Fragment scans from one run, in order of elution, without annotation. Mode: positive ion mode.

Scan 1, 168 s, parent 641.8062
| M/Z | Abundance |
| :--- | :--- |
| 556.7591 | 999 |
| 557.2574 | 470 |
| 101.0711 | 261 |
| 475.7093 | 209 |
| 556.7047 | 196 |
| 602.1324 | 191 |
| 268.1172 | 188 |
| 471.7206 | 186 |
| 472.7311 | 170 |
| 577.7808 | 165 |
| 195.1015 | 163 |
| 641.8082 | 160 |
| 508.1581 | 157 |
| 639.3361 | 157 |
| 187.0865 | 152 |
| 450.1531 | 150 |
| 557.7538 | 145 |
| 318.1158 | 142 |

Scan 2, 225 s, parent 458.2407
| M/Z | Abundance |
| :--- | :--- |
| 302.1495 | 999 |
| 303.1554 | 400 |
| 205.0939 | 222 |
| 325.1096 | 187 |
| 188.0692 | 167 |
| 129.0988 | 150 |
| 447.7101 | 145 |
| 389.0317 | 143 |
| 86.0935 | 141 |
| 185.1772 | 141 |
| 187.0728 | 141 |
| 181.0965 | 139 |
| 138.0857 | 136 |
| 302.1911 | 134 |
| 219.1270 | 125 |
| 292.1558 | 125 |
| 213.1588 | 123 |
| 139.0521 | 121 |

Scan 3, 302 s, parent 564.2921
| M/Z | Abundance |
| :--- | :--- |
| 412.2824 | 999 |
| 504.2578 | 287 |
| 505.2677 | 231 |
| 338.2519 | 191 |
| 225.1679 | 189 |
| 430.2923 | 184 |
| 337.2558 | 175 |
| 293.1828 | 168 |
| 320.1824 | 166 |
| 147.1071 | 163 |
| 417.1757 | 163 |
| 197.1392 | 159 |
| 217.0721 | 159 |
| 412.3381 | 159 |
| 429.3376 | 159 |
| 281.1448 | 156 |
| 330.1396 | 149 |
| 190.0919 | 147 |

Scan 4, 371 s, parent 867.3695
| M/Z | Abundance |
| :--- | :--- |
| 453.1663 | 999 |
| 454.1705 | 570 |
| 455.1600 | 233 |
| 439.1920 | 168 |
| 437.1953 | 134 |
| 453.2207 | 84 |
| 164.9321 | 75 |
| 242.1628 | 73 |
| 106.9537 | 72 |
| 523.0756 | 72 |
| 310.3289 | 71 |
| 322.2668 | 71 |
| 393.7037 | 71 |
| 751.7023 | 71 |
| 581.1639 | 70 |
| 606.9761 | 70 |
| 558.1128 | 68 |
| 155.0842 | 67 |

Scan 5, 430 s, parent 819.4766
| M/Z | Abundance |
| :--- | :--- |
| 184.0745 | 999 |
| 421.2314 | 762 |
| 422.2362 | 241 |
| 546.3523 | 85 |
| 123.9858 | 81 |
| 406.2749 | 80 |
| 361.2293 | 75 |
| 125.0016 | 71 |
| 478.2546 | 71 |
| 142.9923 | 70 |
| 423.1298 | 68 |
| 535.4283 | 68 |
| 126.1130 | 66 |
| 293.2280 | 65 |
| 86.0975 | 63 |
| 185.0784 | 63 |
| 399.2456 | 63 |
| 301.2782 | 62 |

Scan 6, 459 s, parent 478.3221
| M/Z | Abundance |
| :--- | :--- |
| 478.3204 | 999 |
| 434.2636 | 78 |
| 194.0786 | 61 |
| 128.0737 | 56 |
| 398.3086 | 55 |
| 319.2234 | 54 |
| 196.1639 | 51 |
| 449.2959 | 50 |
| 464.5345 | 49 |
| 105.0709 | 47 |
| 296.2991 | 46 |
| 360.2026 | 46 |
| 178.0787 | 45 |
| 179.0882 | 44 |
| 237.1106 | 44 |
| 257.1048 | 44 |
| 301.1712 | 44 |
| 139.0313 | 43 |

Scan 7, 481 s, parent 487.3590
| M/Z | Abundance |
| :--- | :--- |
| 487.3602 | 999 |
| 484.2494 | 175 |
| 485.3742 | 158 |
| 184.0750 | 156 |
| 231.1248 | 147 |
| 298.2420 | 145 |
| 137.1275 | 139 |
| 95.0854 | 128 |
| 234.0685 | 128 |
| 100.0744 | 122 |
| 104.0727 | 122 |
| 337.2459 | 122 |
| 345.1879 | 122 |
| 363.3093 | 120 |
| 224.0747 | 118 |
| 151.0633 | 116 |
| 235.2194 | 107 |
| 286.3010 | 99 |

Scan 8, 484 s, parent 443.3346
| M/Z | Abundance |
| :--- | :--- |
| 443.3365 | 999 |
| 179.1945 | 92 |
| 135.0799 | 89 |
| 321.2899 | 76 |
| 263.2058 | 74 |
| 299.0460 | 70 |
| 157.1432 | 68 |
| 168.0485 | 66 |
| 317.2813 | 66 |
| 152.0716 | 65 |
| 142.9516 | 62 |
| 174.0983 | 61 |
| 184.0728 | 61 |
| 235.1494 | 61 |
| 212.9220 | 60 |
| 263.2348 | 59 |
| 306.2421 | 59 |
| 86.0973 | 58 |

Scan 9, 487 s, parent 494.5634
| M/Z | Abundance |
| :--- | :--- |
| 494.5676 | 999 |
| 106.0881 | 148 |
| 136.0753 | 148 |
| 177.1119 | 136 |
| 173.0196 | 132 |
| 305.2484 | 126 |
| 140.0690 | 124 |
| 175.0782 | 122 |
| 439.8598 | 120 |
| 474.5750 | 120 |
| 181.0461 | 118 |
| 194.0926 | 114 |
| 155.0078 | 110 |
| 351.3166 | 108 |
| 211.0757 | 106 |
| 408.3326 | 106 |
| 221.1508 | 104 |
| 492.4249 | 104 |

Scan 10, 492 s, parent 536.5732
| M/Z | Abundance |
| :--- | :--- |
| 536.5727 | 999 |
| 264.2672 | 304 |
| 395.3531 | 250 |
| 284.2963 | 205 |
| 267.1810 | 176 |
| 284.3304 | 174 |
| 322.2600 | 155 |
| 285.2428 | 132 |
| 91.0546 | 130 |
| 282.2796 | 130 |
| 105.0831 | 122 |
| 343.0164 | 122 |
| 155.0414 | 120 |
| 135.1169 | 118 |
| 121.0614 | 116 |
| 150.9924 | 116 |
| 483.3361 | 116 |
| 488.3748 | 116 |

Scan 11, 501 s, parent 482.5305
| M/Z | Abundance |
| :--- | :--- |
| 482.5288 | 999 |
| 254.2829 | 370 |
| 465.3516 | 307 |
| 184.0730 | 215 |
| 339.2901 | 199 |
| 464.5215 | 197 |
| 173.1346 | 181 |
| 319.2342 | 164 |
| 163.1172 | 157 |
| 315.2406 | 152 |
| 465.5378 | 152 |
| 480.5436 | 150 |
| 466.3483 | 148 |
| 85.1025 | 146 |
| 230.0928 | 146 |
| 109.1005 | 143 |
| 437.3371 | 141 |
| 99.0867 | 137 |

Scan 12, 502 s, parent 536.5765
| M/Z | Abundance |
| :--- | :--- |
| 536.5767 | 999 |
| 264.2694 | 192 |
| 140.0677 | 139 |
| 256.2630 | 137 |
| 133.0862 | 110 |
| 179.1761 | 88 |
| 184.0721 | 86 |
| 261.1687 | 86 |
| 489.2980 | 82 |
| 379.2502 | 80 |
| 200.0305 | 79 |
| 327.1783 | 79 |
| 494.3014 | 79 |
| 149.0959 | 77 |
| 533.3602 | 77 |
| 252.2710 | 76 |
| 285.2967 | 76 |
| 522.4402 | 76 |

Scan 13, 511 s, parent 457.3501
| M/Z | Abundance |
| :--- | :--- |
| 457.3500 | 999 |
| 174.1470 | 215 |
| 438.3357 | 174 |
| 286.3010 | 166 |
| 454.5012 | 165 |
| 85.0986 | 129 |
| 307.1436 | 125 |
| 295.1673 | 123 |
| 118.0813 | 122 |
| 107.0853 | 120 |
| 441.3653 | 118 |
| 341.3173 | 116 |
| 414.2781 | 114 |
| 125.1324 | 112 |
| 163.0078 | 110 |
| 388.3032 | 109 |
| 273.2173 | 107 |
| 209.1305 | 105 |

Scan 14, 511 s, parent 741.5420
| M/Z | Abundance |
| :--- | :--- |
| 184.0736 | 999 |
| 599.5037 | 617 |
| 741.5407 | 476 |
| 603.5359 | 370 |
| 683.4846 | 315 |
| 600.5013 | 289 |
| 604.5338 | 285 |
| 95.0833 | 256 |
| 558.4866 | 250 |
| 405.2929 | 238 |
| 185.0741 | 216 |
| 313.2719 | 205 |
| 682.4713 | 183 |
| 361.2736 | 175 |
| 308.2943 | 159 |
| 329.0716 | 155 |
| 594.3440 | 153 |
| 271.2609 | 132 |

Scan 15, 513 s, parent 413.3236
| M/Z | Abundance |
| :--- | :--- |
| 413.3233 | 999 |
| 184.0842 | 165 |
| 235.2497 | 150 |
| 100.1121 | 141 |
| 351.2822 | 135 |
| 109.0915 | 133 |
| 109.1480 | 133 |
| 124.9945 | 129 |
| 208.0853 | 127 |
| 358.2497 | 122 |
| 213.0929 | 118 |
| 95.0832 | 114 |
| 175.1514 | 114 |
| 93.0685 | 112 |
| 261.0878 | 112 |
| 335.2919 | 110 |
| 134.1088 | 108 |
| 411.2732 | 108 |

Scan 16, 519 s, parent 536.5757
| M/Z | Abundance |
| :--- | :--- |
| 536.5749 | 999 |
| 264.2671 | 169 |
| 282.2762 | 149 |
| 265.2688 | 103 |
| 397.3689 | 98 |
| 95.0843 | 86 |
| 341.3447 | 77 |
| 120.0901 | 66 |
| 109.1025 | 60 |
| 164.1037 | 59 |
| 534.3611 | 59 |
| 254.2569 | 58 |
| 121.1030 | 56 |
| 358.8112 | 55 |
| 421.2831 | 55 |
| 267.2071 | 54 |
| 352.3566 | 54 |
| 283.2876 | 53 |

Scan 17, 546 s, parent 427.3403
| M/Z | Abundance |
| :--- | :--- |
| 427.3369 | 999 |
| 326.3030 | 346 |
| 324.3221 | 300 |
| 135.1122 | 258 |
| 163.1463 | 258 |
| 132.0977 | 228 |
| 123.1304 | 221 |
| 79.0577 | 194 |
| 327.3057 | 191 |
| 167.0887 | 168 |
| 95.0791 | 164 |
| 391.3647 | 161 |
| 175.1464 | 159 |
| 83.0809 | 152 |
| 97.1001 | 150 |
| 107.0862 | 150 |
| 425.1472 | 145 |
| 158.1091 | 138 |

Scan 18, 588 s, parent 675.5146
| M/Z | Abundance |
| :--- | :--- |
| 675.5219 | 999 |
| 517.4720 | 224 |
| 577.5129 | 211 |
| 271.2074 | 195 |
| 179.0934 | 190 |
| 95.0834 | 177 |
| 206.1289 | 177 |
| 101.0972 | 168 |
| 621.2990 | 168 |
| 107.0875 | 165 |
| 286.3099 | 165 |
| 400.3264 | 156 |
| 144.0637 | 151 |
| 210.0835 | 151 |
| 129.9703 | 143 |
| 217.1750 | 143 |
| 264.2712 | 143 |
| 291.2295 | 141 |

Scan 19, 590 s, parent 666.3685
| M/Z | Abundance |
| :--- | :--- |
| 621.3099 | 999 |
| 509.1852 | 446 |
| 622.3144 | 406 |
| 279.1148 | 262 |
| 565.2503 | 204 |
| 271.2072 | 185 |
| 453.1252 | 168 |
| 566.2471 | 148 |
| 335.1761 | 135 |
| 510.1919 | 132 |
| 95.0873 | 114 |
| 215.1404 | 101 |
| 159.8436 | 92 |
| 523.4657 | 92 |
| 240.0181 | 90 |
| 223.0964 | 89 |
| 646.5043 | 89 |
| 118.0880 | 87 |

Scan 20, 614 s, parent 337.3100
| M/Z | Abundance |
| :--- | :--- |
| 88.0734 | 999 |
| 105.0669 | 740 |
| 133.1096 | 594 |
| 125.0770 | 573 |
| 108.0834 | 531 |
| 109.1020 | 524 |
| 165.0966 | 475 |
| 219.0746 | 475 |
| 105.1361 | 468 |
| 214.1012 | 468 |
| 98.1003 | 454 |
| 335.1907 | 454 |
| 127.1082 | 447 |
| 284.2932 | 433 |
| 245.0423 | 419 |
| 290.2095 | 419 |
| 110.8976 | 412 |
| 132.0567 | 398 |

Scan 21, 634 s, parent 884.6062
| M/Z | Abundance |
| :--- | :--- |
| 884.6072 | 999 |
| 184.0743 | 251 |
| 494.5768 | 102 |
| 305.9772 | 89 |
| 758.5663 | 84 |
| 185.0775 | 80 |
| 882.4972 | 79 |
| 571.4585 | 75 |
| 292.3127 | 73 |
| 605.5134 | 69 |
| 401.3054 | 67 |
| 697.6298 | 63 |
| 86.0937 | 62 |
| 89.0607 | 62 |
| 354.2284 | 62 |
| 101.0692 | 61 |
| 284.0163 | 61 |
| 306.9852 | 61 |

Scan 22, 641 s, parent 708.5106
| M/Z | Abundance |
| :--- | :--- |
| 184.0725 | 999 |
| 663.4529 | 663 |
| 607.3904 | 612 |
| 551.3275 | 414 |
| 608.3948 | 400 |
| 664.4546 | 321 |
| 495.2646 | 283 |
| 496.2753 | 153 |
| 552.3315 | 138 |
| 185.0760 | 104 |
| 665.4658 | 81 |
| 125.0014 | 70 |
| 565.5483 | 69 |
| 553.3354 | 68 |
| 609.3960 | 60 |
| 706.5304 | 60 |
| 566.5709 | 50 |
| 161.1302 | 48 |

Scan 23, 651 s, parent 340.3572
| M/Z | Abundance |
| :--- | :--- |
| 340.3578 | 999 |
| 109.1025 | 115 |
| 190.1305 | 106 |
| 195.1267 | 104 |
| 240.2286 | 101 |
| 117.1135 | 100 |
| 130.1290 | 100 |
| 184.0755 | 95 |
| 210.2216 | 95 |
| 102.0932 | 90 |
| 239.1196 | 90 |
| 296.3127 | 90 |
| 321.2580 | 84 |
| 199.1457 | 83 |
| 260.2441 | 79 |
| 124.1184 | 77 |
| 242.2435 | 77 |
| 284.2985 | 77 |

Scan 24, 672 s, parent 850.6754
| M/Z | Abundance |
| :--- | :--- |
| 850.6735 | 999 |
| 184.0754 | 627 |
| 185.0778 | 228 |
| 781.5439 | 177 |
| 846.7102 | 153 |
| 576.5011 | 151 |
| 792.5931 | 151 |
| 161.0800 | 148 |
| 86.0938 | 144 |
| 847.4102 | 140 |
| 312.2690 | 133 |
| 743.7410 | 133 |
| 355.0767 | 131 |
| 538.6803 | 131 |
| 780.5328 | 131 |
| 139.0478 | 126 |
| 247.1629 | 124 |
| 395.2838 | 124 |

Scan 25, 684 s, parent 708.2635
| M/Z | Abundance |
| :--- | :--- |
| 667.2389 | 999 |
| 669.2333 | 764 |
| 668.2394 | 505 |
| 670.2429 | 120 |
| 708.2640 | 91 |
| 184.0750 | 82 |
| 685.2498 | 76 |
| 651.2076 | 72 |
| 495.2653 | 60 |
| 333.0665 | 50 |
| 671.2137 | 46 |
| 607.3911 | 44 |
| 705.8142 | 44 |
| 551.3297 | 43 |
| 611.1757 | 43 |
| 687.2477 | 40 |
| 185.0709 | 39 |
| 652.2136 | 37 |

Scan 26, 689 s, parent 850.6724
| M/Z | Abundance |
| :--- | :--- |
| 850.6735 | 999 |
| 184.0710 | 364 |
| 429.1055 | 180 |
| 359.0257 | 131 |
| 125.0014 | 107 |
| 128.1501 | 104 |
| 446.1098 | 100 |
| 228.9753 | 99 |
| 686.6371 | 97 |
| 146.0340 | 96 |
| 633.5848 | 96 |
| 207.9394 | 94 |
| 341.1597 | 90 |
| 787.6397 | 90 |
| 214.2264 | 88 |
| 268.0134 | 88 |
| 662.8963 | 88 |
| 327.2103 | 85 |

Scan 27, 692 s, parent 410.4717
| M/Z | Abundance |
| :--- | :--- |
| 410.4711 | 999 |
| 368.2708 | 98 |
| 382.8000 | 96 |
| 196.0775 | 87 |
| 95.0868 | 84 |
| 121.0658 | 82 |
| 332.2527 | 79 |
| 408.3964 | 79 |
| 177.1567 | 78 |
| 182.1951 | 78 |
| 269.3003 | 77 |
| 407.3246 | 76 |
| 216.2561 | 74 |
| 303.2686 | 74 |
| 132.1000 | 71 |
| 351.3273 | 71 |
| 111.0838 | 70 |
| 224.2415 | 70 |

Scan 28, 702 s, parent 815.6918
| M/Z | Abundance |
| :--- | :--- |
| 184.0730 | 999 |
| 264.2660 | 209 |
| 634.6097 | 126 |
| 185.0776 | 114 |
| 618.6035 | 92 |
| 656.6049 | 87 |
| 617.5975 | 85 |
| 638.6116 | 75 |
| 616.6008 | 74 |
| 759.5267 | 58 |
| 604.6092 | 57 |
| 355.0683 | 55 |
| 283.2764 | 54 |
| 636.5698 | 54 |
| 151.8044 | 50 |
| 375.2881 | 49 |
| 465.3954 | 49 |
| 657.6143 | 47 |

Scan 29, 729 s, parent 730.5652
| M/Z | Abundance |
| :--- | :--- |
| 184.0732 | 999 |
| 339.2852 | 123 |
| 589.5503 | 122 |
| 337.2761 | 96 |
| 591.5668 | 73 |
| 340.2909 | 70 |
| 189.1613 | 67 |
| 590.5181 | 62 |
| 727.6298 | 62 |
| 575.5039 | 58 |
| 589.5156 | 55 |
| 591.5295 | 54 |
| 96.0919 | 49 |
| 185.0795 | 49 |
| 392.2948 | 49 |
| 84.0894 | 47 |
| 453.3641 | 45 |
| 147.1136 | 44 |

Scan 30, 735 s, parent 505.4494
| M/Z | Abundance |
| :--- | :--- |
| 457.4032 | 999 |
| 256.3059 | 971 |
| 447.3132 | 829 |
| 123.1019 | 735 |
| 96.8927 | 688 |
| 98.0722 | 650 |
| 256.2609 | 650 |
| 324.3582 | 622 |
| 413.3325 | 612 |
| 129.0700 | 603 |
| 135.0846 | 603 |
| 431.3879 | 594 |
| 190.1636 | 584 |
| 431.2765 | 584 |
| 503.3153 | 584 |
| 100.0745 | 546 |
| 214.1567 | 546 |
| 238.2507 | 546 |

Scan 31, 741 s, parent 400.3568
| M/Z | Abundance |
| :--- | :--- |
| 400.3563 | 999 |
| 385.3358 | 175 |
| 360.1906 | 167 |
| 195.0741 | 119 |
| 147.1169 | 117 |
| 122.1048 | 115 |
| 191.1791 | 113 |
| 286.1096 | 110 |
| 219.2099 | 108 |
| 232.1870 | 107 |
| 247.0721 | 107 |
| 386.3370 | 107 |
| 305.2899 | 103 |
| 111.0462 | 101 |
| 249.2610 | 100 |
| 258.1838 | 100 |
| 110.0722 | 98 |
| 150.0975 | 98 |

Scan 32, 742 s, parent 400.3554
| M/Z | Abundance |
| :--- | :--- |
| 400.3593 | 999 |
| 124.0847 | 313 |
| 118.0664 | 164 |
| 283.2691 | 164 |
| 134.1092 | 158 |
| 95.0816 | 147 |
| 357.1604 | 147 |
| 135.1135 | 141 |
| 232.1660 | 141 |
| 298.3044 | 139 |
| 118.0902 | 135 |
| 127.0747 | 135 |
| 133.0845 | 135 |
| 204.1448 | 135 |
| 158.1368 | 133 |
| 259.1842 | 133 |
| 385.3241 | 133 |
| 125.0015 | 130 |

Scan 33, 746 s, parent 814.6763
| M/Z | Abundance |
| :--- | :--- |
| 184.0739 | 999 |
| 264.2682 | 386 |
| 616.5947 | 178 |
| 634.6095 | 164 |
| 618.6139 | 138 |
| 185.0767 | 116 |
| 339.2853 | 103 |
| 635.6226 | 93 |
| 86.1101 | 90 |
| 810.5886 | 84 |
| 277.3410 | 80 |
| 186.0735 | 72 |
| 797.6614 | 72 |
| 88.0037 | 70 |
| 153.1665 | 70 |
| 754.5291 | 70 |
| 308.2868 | 68 |
| 266.2681 | 67 |

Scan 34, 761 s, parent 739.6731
| M/Z | Abundance |
| :--- | :--- |
| 260.1669 | 999 |
| 480.5164 | 139 |
| 186.0852 | 129 |
| 184.0766 | 107 |
| 260.2191 | 101 |
| 482.5265 | 91 |
| 261.1670 | 83 |
| 265.2194 | 81 |
| 603.5493 | 81 |
| 737.6379 | 80 |
| 149.0427 | 73 |
| 293.2827 | 71 |
| 70.9121 | 69 |
| 95.0875 | 69 |
| 145.1325 | 69 |
| 153.0959 | 67 |
| 537.5097 | 65 |
| 258.1454 | 64 |

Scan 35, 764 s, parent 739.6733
| M/Z | Abundance |
| :--- | :--- |
| 260.1642 | 999 |
| 184.0718 | 422 |
| 480.5203 | 234 |
| 261.1678 | 223 |
| 118.0838 | 216 |
| 86.0975 | 144 |
| 165.1164 | 128 |
| 105.1118 | 126 |
| 101.0734 | 120 |
| 387.1652 | 117 |
| 164.0072 | 115 |
| 165.1854 | 113 |
| 184.2107 | 113 |
| 249.1264 | 111 |
| 365.2907 | 108 |
| 600.4916 | 108 |
| 363.2989 | 104 |
| 693.3951 | 104 |

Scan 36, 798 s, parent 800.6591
| M/Z | Abundance |
| :--- | :--- |
| 184.0731 | 999 |
| 264.2699 | 163 |
| 661.6064 | 112 |
| 204.0798 | 102 |
| 622.6119 | 69 |
| 603.5905 | 66 |
| 620.5945 | 66 |
| 282.2813 | 60 |
| 602.5780 | 56 |
| 659.5900 | 54 |
| 660.9374 | 51 |
| 621.5972 | 50 |
| 85.1024 | 48 |
| 208.0024 | 47 |
| 186.0753 | 46 |
| 798.5443 | 45 |
| 95.0858 | 43 |
| 165.1927 | 42 |

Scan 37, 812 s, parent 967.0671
| M/Z | Abundance |
| :--- | :--- |
| 922.0098 | 999 |
| 923.0200 | 257 |
| 743.0513 | 184 |
| 335.1539 | 182 |
| 524.9641 | 157 |
| 733.0771 | 157 |
| 761.2867 | 143 |
| 845.5002 | 136 |
| 837.6232 | 134 |
| 241.0537 | 127 |
| 614.8472 | 127 |
| 754.6157 | 127 |
| 833.2223 | 123 |
| 223.0108 | 120 |
| 345.9899 | 120 |
| 856.9193 | 120 |
| 805.2933 | 116 |
| 96.0511 | 114 |

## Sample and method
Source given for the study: Pseudomonas aeruginosa group
Instrument: maXis
Sample: setting: pH 6.5; material: sputum culture in artificial CF medium; health: cystic fibrosis
Project: WinCF pH Experiments
MassIVE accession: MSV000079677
